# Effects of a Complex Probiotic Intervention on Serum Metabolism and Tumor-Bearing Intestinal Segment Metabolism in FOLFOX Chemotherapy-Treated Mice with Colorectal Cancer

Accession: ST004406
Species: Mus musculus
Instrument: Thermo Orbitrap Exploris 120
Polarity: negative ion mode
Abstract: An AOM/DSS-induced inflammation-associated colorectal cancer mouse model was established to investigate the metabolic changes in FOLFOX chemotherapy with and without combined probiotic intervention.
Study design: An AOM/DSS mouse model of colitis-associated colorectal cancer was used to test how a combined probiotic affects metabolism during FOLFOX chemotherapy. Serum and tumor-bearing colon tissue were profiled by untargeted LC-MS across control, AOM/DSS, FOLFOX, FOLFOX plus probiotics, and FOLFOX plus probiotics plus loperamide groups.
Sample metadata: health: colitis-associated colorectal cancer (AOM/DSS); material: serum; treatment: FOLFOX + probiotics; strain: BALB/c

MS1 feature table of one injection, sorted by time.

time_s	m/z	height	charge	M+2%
250	380.821	4.8e4	-	-
250	434.969	4.6e4	-	-
250	394.052	4.1e4	-	-
250	402.803	4.0e4	-	-
250	276.950	3.8e4	-	-
250	296.085	3.4e4	-	-
250	423.057	3.3e4	-	-
250	223.027	3.3e4	-	-
251	287.952	1.8e6	-	-
251	133.014	1.5e6	-	-
251	88.988	1.5e6	1	-
251	366.925	1.4e6	1	9
251	348.915	9.2e5	1	9
251	289.948	8.4e5	1	-
251	269.941	8.2e5	-	-
251	330.995	7.4e5	1	6
251	290.945	4.7e5	-	-
251	198.953	3.9e5	-	-
251	271.937	3.7e5	1	-
251	239.022	3.7e5	-	-
251	312.984	3.6e5	1	-
251	272.882	3.3e5	-	-
251	312.854	3.1e5	-	-
251	347.918	2.4e5	-	-
251	209.975	2.2e5	-	-
251	329.999	2.2e5	-	-
251	268.973	2.1e5	-	-
251	310.853	2.0e5	-	-
251	272.934	2.0e5	-	-
251	177.003	1.9e5	-	-
251	309.855	1.7e5	-	-
251	306.855	1.7e5	-	-
251	390.831	1.6e5	-	-
251	135.029	1.6e5	-	-
251	408.972	1.5e5	-	-
251	240.869	1.4e5	-	-
251	470.899	1.3e5	-	-
251	311.855	1.3e5	-	-
251	115.003	1.2e5	-	-
251	372.969	1.2e5	-	-
251	426.893	1.2e5	-	-
251	235.008	1.2e5	-	-
251	236.987	1.2e5	-	-
251	192.961	1.1e5	-	-
251	197.957	1.1e5	-	-
251	308.854	1.1e5	-	-
251	388.831	1.0e5	-	-
251	311.988	1.0e5	-	-
251	238.869	9.7e4	-	-
251	333.058	9.5e4	-	-
251	387.832	9.4e4	-	-
251	234.871	8.9e4	-	-
251	166.014	8.4e4	-	-
251	384.833	8.0e4	-	-
251	237.870	7.8e4	-	-
251	389.832	7.7e4	-	-
251	276.846	7.4e4	-	-
251	390.962	7.3e4	-	-
251	208.936	6.6e4	-	-
251	392.834	6.2e4	-	-
251	153.990	6.2e4	-	-
251	122.024	6.0e4	-	-
251	216.964	5.8e4	-	-
251	242.872	5.6e4	-	-
251	239.870	5.5e4	-	-
251	294.992	5.5e4	-	-
251	386.831	5.3e4	-	-
251	360.951	5.1e4	-	-
251	236.869	4.9e4	-	-
251	313.001	4.8e4	-	-
251	181.937	4.7e4	-	-
251	342.875	4.0e4	-	-
251	407.976	3.9e4	-	-
251	199.953	3.6e4	-	-
251	233.077	3.4e4	-	-
251	371.972	3.4e4	-	-
251	418.777	3.3e4	-	-
251	191.964	3.0e4	-	-
251	235.990	3.0e4	-	-
251	210.971	8.7e5	-	-
251	365.929	3.3e5	-	-
251	314.964	2.8e5	-	-
251	444.903	1.7e5	1	15
251	313.967	7.7e4	-	-
251	273.882	7.0e4	-	-
251	282.947	6.6e4	-	-
251	212.969	4.9e4	-	-
251	351.055	4.8e4	-	-
251	281.014	4.5e4	-	-
251	211.970	4.4e4	-	-
251	443.906	3.9e4	-	-
251	390.980	3.9e4	-	-
251	138.987	3.6e4	-	-
252	225.006	1.4e6	-	-
252	89.024	7.4e5	-	-
252	85.029	7.1e5	1	-
252	171.006	7.0e5	1	-
252	261.000	3.0e5	-	-
252	326.960	4.4e4	-	-
252	238.985	4.0e4	-	-
